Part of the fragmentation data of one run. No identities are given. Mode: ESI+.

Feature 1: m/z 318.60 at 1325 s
314.370 3
314.360 2
313.366 18
312.362 100
312.350 24
312.338 5
311.291 3
311.284 3
311.259 2
311.254 2
161.096 7
161.091 4
135.044 4
135.041 4
135.036 2
133.082 2
109.098 2
98.982 2
98.979 4
89.060 3
89.056 4
71.083 3
60.078 7
57.070 5
57.068 6

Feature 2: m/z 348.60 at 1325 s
340.354 18
338.339 24
335.132 18
331.209 25
328.962 20
328.957 23
328.087 19
327.965 26
327.073 50
326.972 42
326.964 39
324.327 21
210.107 100
210.103 55
203.053 29
203.049 24
192.099 26
192.095 19
164.926 18
164.923 26
164.919 26
133.084 23
109.098 18
95.081 19
89.060 21
73.045 18
57.069 24
57.067 28

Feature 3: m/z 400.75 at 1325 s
399.246 31
399.179 41
399.173 31
393.308 35
393.300 54
393.288 43
385.232 33
327.076 48
326.966 30
312.298 28
311.306 35
311.299 56
311.291 88
284.264 28
283.271 46
283.261 100
283.249 31
276.166 37
276.162 38
276.157 55
276.150 32
184.885 28
180.891 46
164.928 38
164.924 30
164.921 71
133.085 34
89.058 36

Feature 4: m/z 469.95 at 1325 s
460.311 5
459.312 12
459.167 4
457.328 3
451.362 3
445.340 4
445.328 4
444.339 30
444.309 4
443.336 100
443.310 8
283.172 12
276.164 4
239.145 17
177.110 4
164.919 5
133.084 16
89.060 18

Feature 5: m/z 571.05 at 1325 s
547.372 40
547.313 21
547.231 20
540.284 17
539.277 31
539.263 23
533.344 19
532.401 22
532.352 36
531.365 49
531.342 100
531.254 26
531.235 26
524.295 18
523.302 36
523.286 21
517.359 18
513.344 19
371.224 19
177.112 18
164.919 33
133.084 45
89.057 32

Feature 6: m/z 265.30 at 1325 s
257.280 3
257.264 15
256.263 100
241.064 3
116.105 4
102.090 8
88.075 11
81.068 2
74.059 4
71.083 4
69.070 2
69.068 3
57.068 16
55.052 2

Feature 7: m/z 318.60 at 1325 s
314.373 3
314.365 3
313.375 8
313.363 24
313.356 13
313.351 6
313.338 3
312.382 4
312.360 100
312.335 4
312.328 4
311.294 4
311.291 4
311.262 2
311.252 3
161.096 6
161.089 4
135.042 4
135.037 2
133.087 2
133.082 2
109.100 3
98.979 2
89.058 3
71.083 2
60.081 9
57.069 4
57.067 4

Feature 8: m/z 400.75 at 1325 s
399.182 26
399.173 30
393.297 50
393.288 44
393.283 23
389.201 22
385.295 21
385.287 26
373.231 29
327.078 23
327.071 24
311.306 22
311.294 100
311.286 56
283.266 71
283.261 81
283.249 36
276.157 27
276.150 24
206.117 23
186.908 26
180.897 25
180.891 33
164.917 50
89.060 44
57.068 24

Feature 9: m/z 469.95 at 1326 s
461.309 3
460.317 4
459.312 15
459.179 6
452.358 3
445.334 4
444.342 20
443.333 100
443.298 5
283.179 3
276.162 3
239.150 5
184.889 3
180.893 3
177.109 3
164.919 7
133.084 8
89.056 3

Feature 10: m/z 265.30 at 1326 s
257.267 14
256.263 100
116.106 2
116.103 2
102.091 6
102.088 8
88.074 10
74.057 4
71.085 3
71.082 2
69.067 2
57.068 13

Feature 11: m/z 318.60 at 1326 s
314.378 3
314.373 2
314.368 4
314.360 3
313.370 22
313.365 24
313.356 10
312.370 56
312.362 100
312.333 5
312.325 3
311.291 3
311.286 2
311.252 2
232.073 3
161.100 4
161.096 7
161.092 8
135.049 3
135.045 4
135.042 6
109.100 3
98.982 2
95.084 2
89.058 7
60.082 7
60.078 7
57.069 10

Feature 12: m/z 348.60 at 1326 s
328.965 28
328.960 19
327.965 24
327.960 32
327.091 16
327.086 25
327.076 44
327.071 23
326.971 48
326.966 66
326.959 40
210.111 82
210.107 100
210.099 19
203.047 22
192.101 17
192.097 25
164.924 22
164.917 28
133.087 17
133.082 17
121.099 16
109.100 20
98.982 42
95.083 17
89.058 42
73.046 22
57.067 23

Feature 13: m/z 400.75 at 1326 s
399.212 40
399.176 38
393.313 32
393.302 61
393.297 54
393.288 33
391.236 35
385.287 31
385.237 39
327.086 44
327.073 37
312.295 31
311.291 100
301.144 36
301.139 33
283.268 53
283.259 79
283.254 44
276.164 47
276.157 52
186.910 31
180.895 31
180.891 34
180.887 31
164.919 81
133.084 39
73.045 34

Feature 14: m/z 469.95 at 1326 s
460.314 4
459.303 10
459.176 8
455.289 4
445.345 4
445.337 3
444.336 22
443.333 100
443.209 4
283.169 9
276.157 6
239.150 14
180.893 5
177.110 6
164.923 6
133.084 17
89.058 14

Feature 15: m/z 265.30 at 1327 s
257.266 13
256.263 100
116.103 2
102.090 6
88.075 9
74.059 3
71.083 2
57.068 11
55.054 2

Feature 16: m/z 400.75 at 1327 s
399.178 36
399.167 29
393.296 68
385.292 39
312.298 32
311.286 87
301.144 31
283.263 100
276.157 37
184.883 38
180.889 34
164.917 97
135.003 29
133.083 32
89.058 52

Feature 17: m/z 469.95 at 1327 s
465.254 4
459.311 11
459.173 7
445.336 5
444.332 22
443.333 100
443.203 5
276.159 4
180.893 6
164.921 9
142.937 4
133.083 7
89.060 8

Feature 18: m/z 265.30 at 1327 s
257.266 12
256.263 100
116.106 3
102.090 6
88.074 10
74.059 2
57.068 10

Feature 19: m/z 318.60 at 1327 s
314.377 2
314.367 4
314.358 2
313.380 7
313.370 14
313.365 19
312.365 100
312.360 92
312.337 6
312.327 4
311.301 3
311.294 3
311.289 2
311.167 2
311.160 2
232.071 3
215.025 3
161.094 6
135.045 4
135.042 4
133.085 2
133.079 2
89.058 3
89.056 3
60.078 9
57.070 4
57.068 6
57.065 3

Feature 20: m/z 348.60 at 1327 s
338.341 27
328.967 29
328.081 33
327.967 45
327.070 41
326.969 81
324.324 22
266.994 24
211.113 22
210.111 100
203.049 21
192.099 27
186.910 17
184.891 23
164.919 33
109.100 20
73.045 27
71.083 18
57.068 39

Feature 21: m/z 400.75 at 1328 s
399.178 32
399.167 30
394.308 29
393.299 76
385.289 30
327.080 53
327.070 34
312.295 32
311.296 100
301.144 28
284.268 30
283.263 86
276.154 31
184.887 38
180.893 29
164.917 92
133.082 33
89.056 36

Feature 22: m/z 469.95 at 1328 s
459.305 13
459.179 9
451.352 5
445.351 6
444.335 21
443.336 100
443.209 7
283.171 11
276.157 5
239.145 11
184.887 5
180.897 5
164.919 9
133.085 17
89.058 12

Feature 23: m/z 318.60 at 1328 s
314.373 3
314.365 3
313.370 13
313.363 22
313.353 8
312.362 100
312.337 2
312.332 3
312.322 3
311.296 2
311.291 3
311.257 2
311.167 3
311.160 2
186.912 2
161.094 9
135.045 3
135.042 7
135.039 3
133.082 2
109.100 4
109.095 2
89.058 5
89.054 3
81.068 3
67.055 2
60.079 9
57.068 5

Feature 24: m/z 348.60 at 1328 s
338.339 29
335.127 28
328.962 28
328.957 30
328.076 31
327.967 47
327.078 55
327.070 50
326.971 61
326.964 86
326.959 79
326.951 27
324.322 29
266.998 22
266.994 21
211.111 25
210.111 100
210.107 94
203.049 34
192.095 33
184.887 21
164.921 37
98.982 31
81.068 20
73.047 30
73.044 23
69.068 26
57.068 22

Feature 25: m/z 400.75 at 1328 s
399.176 29
393.305 38
393.296 54
393.288 37
385.228 31
327.080 41
312.298 31
311.301 65
311.291 87
311.284 61
301.144 42
301.136 39
283.273 40
283.268 79
283.261 100
283.256 75
276.164 29
276.157 33
184.887 30
180.891 34
164.926 55
164.921 74
164.915 70
133.085 31
123.115 33
89.058 62
89.056 64
73.045 31

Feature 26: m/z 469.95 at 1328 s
459.305 12
459.170 11
457.316 7
448.265 5
445.345 5
444.338 33
444.321 11
443.333 100
443.206 8
186.908 5
184.885 5
180.887 5
164.919 11
133.083 8
89.060 5

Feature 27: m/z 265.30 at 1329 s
257.266 13
256.263 100
116.106 2
102.090 6
88.074 10
74.059 2
57.069 9

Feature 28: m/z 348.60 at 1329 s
338.342 21
338.334 19
328.967 20
328.962 18
327.970 22
327.962 25
327.083 40
327.075 51
326.976 28
326.971 46
326.966 58
326.961 56
266.998 18
211.113 20
210.113 87
210.107 100
203.051 18
192.103 19
192.099 26
164.922 22
164.917 31
98.981 24
89.058 25
73.047 19
73.044 19
69.069 17
57.069 26
57.067 27

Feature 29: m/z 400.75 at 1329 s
399.176 27
399.170 34
393.313 25
393.305 35
393.299 53
393.294 52
385.297 29
385.228 33
327.078 27
312.300 32
312.290 37
311.309 38
311.294 87
311.289 59
284.264 27
283.271 52
283.263 100
276.152 24
186.914 24
186.906 25
184.887 29
180.897 31
180.891 61
164.926 38
164.921 64
164.917 74
164.913 44
89.060 31

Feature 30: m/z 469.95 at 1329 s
459.311 13
459.305 15
459.176 16
459.170 7
459.164 8
455.292 6
445.345 7
445.333 8
444.344 21
444.338 32
444.333 29
444.324 13
443.333 100
443.327 85
443.318 34
443.218 7
443.206 10
441.305 6
283.174 7
276.154 7
239.149 6
184.887 8
180.891 6
164.919 15
164.913 9
133.087 9
133.082 9
89.057 8

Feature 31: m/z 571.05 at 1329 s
553.428 12
547.348 18
547.224 15
532.364 14
532.254 12
531.390 36
531.371 21
531.341 16
531.241 13
526.431 12
523.302 11
515.263 10
515.247 15
513.359 13
415.254 21
372.222 14
371.229 32
371.210 15
327.207 41
221.138 15
180.893 10
177.110 45
164.919 14
134.085 12
133.083 100
89.058 81

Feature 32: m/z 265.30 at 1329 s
257.266 13
256.263 100
116.104 2
102.090 7
88.074 11
74.059 3
71.085 2
57.069 9

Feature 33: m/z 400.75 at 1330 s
399.170 28
393.308 32
393.296 42
393.282 31
385.292 24
385.237 28
327.070 34
312.293 23
311.299 64
311.291 100
311.281 38
283.266 53
283.259 56
276.157 26
276.152 38
195.127 24
195.123 24
186.908 23
184.885 25
180.893 27
164.917 51
149.019 27
133.090 41
133.083 54
133.080 33
109.098 24
89.060 67
89.056 78

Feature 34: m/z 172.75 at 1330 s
135.049 8
135.042 11
119.085 7
115.051 7
109.100 24
107.083 13
107.046 8
105.071 9
105.067 10
97.100 8
95.084 13
93.069 17
91.054 24
89.058 16
86.057 7
83.084 9
81.068 20
79.052 28
77.038 14
77.036 19
70.065 8
69.068 11
67.053 100
65.037 11
62.927 16
57.068 17
57.033 8
55.052 69

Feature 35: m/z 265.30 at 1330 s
257.264 13
256.263 100
116.106 2
102.090 7
88.074 10
74.059 3
57.069 11

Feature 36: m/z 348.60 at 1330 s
338.349 16
338.344 22
328.079 19
327.972 14
327.965 15
327.085 32
327.078 35
327.070 27
326.974 27
326.966 46
326.961 41
326.956 23
324.324 19
210.119 21
210.107 100
203.053 16
203.049 21
203.045 16
192.101 15
192.097 19
164.924 16
164.921 20
164.917 29
98.982 18
73.046 16
69.069 18
57.069 18
57.066 16

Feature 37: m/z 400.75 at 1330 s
394.302 35
393.302 45
393.294 52
393.285 38
385.281 40
385.237 29
369.119 29
311.306 50
311.296 96
311.291 100
301.144 36
301.139 36
284.266 31
283.278 31
283.261 99
283.256 74
184.887 45
180.895 35
180.891 35
164.919 87
133.085 42
133.082 45
95.084 30
89.058 82

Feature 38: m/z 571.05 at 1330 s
547.352 25
547.237 22
535.232 21
532.374 28
531.380 67
531.254 31
523.327 25
515.237 41
513.353 24
415.257 28
371.229 28
327.200 37
180.895 20
177.108 35
164.917 36
133.083 100
89.058 24

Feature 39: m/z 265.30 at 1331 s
257.266 15
256.263 100
116.104 3
102.090 8
88.074 12
74.059 3
57.069 10

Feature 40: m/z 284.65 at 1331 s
282.220 29
279.102 36
279.092 54
279.085 49
268.982 34
268.002 43
267.003 93
266.998 74
266.989 38
250.976 30
250.969 63
250.965 51
250.960 39
201.048 76
201.044 51
164.921 36
164.915 32
133.087 37
109.098 34
97.099 34
95.084 38
89.058 93
88.074 30
81.069 41
69.068 34
57.071 33
57.068 100
55.051 32

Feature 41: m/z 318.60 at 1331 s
314.365 2
313.358 18
312.365 100
312.335 5
312.325 4
312.251 3
311.291 6
311.247 4
311.162 2
161.096 7
152.063 3
135.045 5
133.085 5
109.100 3
95.083 3
89.058 6
71.086 2
60.079 8
57.067 6

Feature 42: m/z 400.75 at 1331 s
399.176 43
394.311 35
393.299 53
393.291 36
393.285 27
385.295 30
385.284 28
385.234 34
327.081 40
312.295 29
311.301 62
311.294 86
311.286 75
311.281 32
301.144 56
283.271 62
283.261 100
195.121 37
186.908 31
184.889 43
180.897 27
180.893 40
164.917 72
133.088 41
133.083 39
89.060 56
89.057 85
73.045 39

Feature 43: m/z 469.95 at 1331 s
467.316 11
459.299 15
459.176 22
455.289 12
445.342 11
444.336 29
443.333 100
443.197 21
283.174 19
276.157 13
239.149 12
184.883 13
180.891 17
164.919 23
133.085 17
89.058 23

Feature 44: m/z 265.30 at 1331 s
257.264 13
256.263 100
116.106 3
102.090 7
88.074 10
74.059 3
57.069 10

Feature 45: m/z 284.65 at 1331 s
282.218 35
279.102 58
279.092 56
279.088 37
279.083 37
267.003 47
266.998 75
266.991 41
250.965 70
201.048 64
201.044 63
164.922 49
164.917 40
133.087 37
133.083 37
133.080 40
109.098 47
107.084 35
105.067 39
89.062 38
89.060 100
89.057 94
71.082 46
69.070 33
69.067 43
67.053 34
57.068 62
55.053 36

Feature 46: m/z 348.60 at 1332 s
341.268 17
338.352 19
338.344 28
338.336 19
335.127 25
328.084 21
328.079 26
327.972 20
327.081 53
327.075 51
327.065 17
326.971 20
326.961 35
324.327 17
210.111 100
203.051 26
192.097 20
192.095 20
164.926 20
164.922 18
164.917 27
109.098 20
98.982 29
89.060 20
89.057 17
83.083 18
69.069 19
57.068 20

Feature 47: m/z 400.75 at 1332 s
393.308 41
393.299 47
393.294 53
385.286 35
385.240 33
383.283 33
327.083 34
327.078 43
312.300 34
311.299 83
311.291 91
301.141 39
283.271 41
283.266 100
283.259 82
283.252 40
276.164 48
276.157 37
195.123 31
184.891 35
184.887 39
184.883 31
180.893 52
164.924 55
164.919 80
133.083 43
89.057 44
89.053 36

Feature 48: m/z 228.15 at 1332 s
215.121 4
207.031 4
158.153 5
158.150 4
144.138 5
130.120 9
116.104 21
109.098 4
107.084 5
102.090 62
100.076 5
97.100 5
95.083 7
93.067 4
88.074 100
85.102 6
85.100 5
83.084 8
81.071 4
81.068 7
79.051 4
77.038 7
74.059 26
71.085 19
69.069 16
67.052 5
57.069 91
55.052 15

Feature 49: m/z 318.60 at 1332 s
314.370 3
314.365 3
313.363 25
313.353 8
313.330 3
312.362 100
312.337 5
312.332 5
312.325 3
311.296 5
311.286 3
311.162 3
164.922 3
164.917 3
161.098 6
161.094 10
161.089 7
135.047 3
135.044 7
135.039 5
109.099 3
98.982 3
89.061 3
89.056 3
60.081 6
60.078 7
57.069 7
57.066 4

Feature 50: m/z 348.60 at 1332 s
340.353 16
338.352 15
338.339 21
335.245 19
331.209 14
328.076 15
327.088 21
327.078 46
326.976 17
326.969 28
326.964 27
211.113 22
210.107 100
203.047 15
192.101 16
192.097 20
164.922 17
164.917 28
109.099 22
107.084 15
98.985 27
98.980 19
95.085 14
89.058 21
73.046 24
69.070 19
69.068 25
57.068 28

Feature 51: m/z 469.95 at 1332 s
465.303 11
459.308 17
459.179 39
448.280 12
444.338 23
443.339 100
443.271 11
443.197 17
439.322 12
276.150 20
184.887 16
180.897 14
164.919 36
133.082 11
89.058 11

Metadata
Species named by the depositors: Water
Method: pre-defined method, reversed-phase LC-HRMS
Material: river water passive sampler extract
Tags: Network
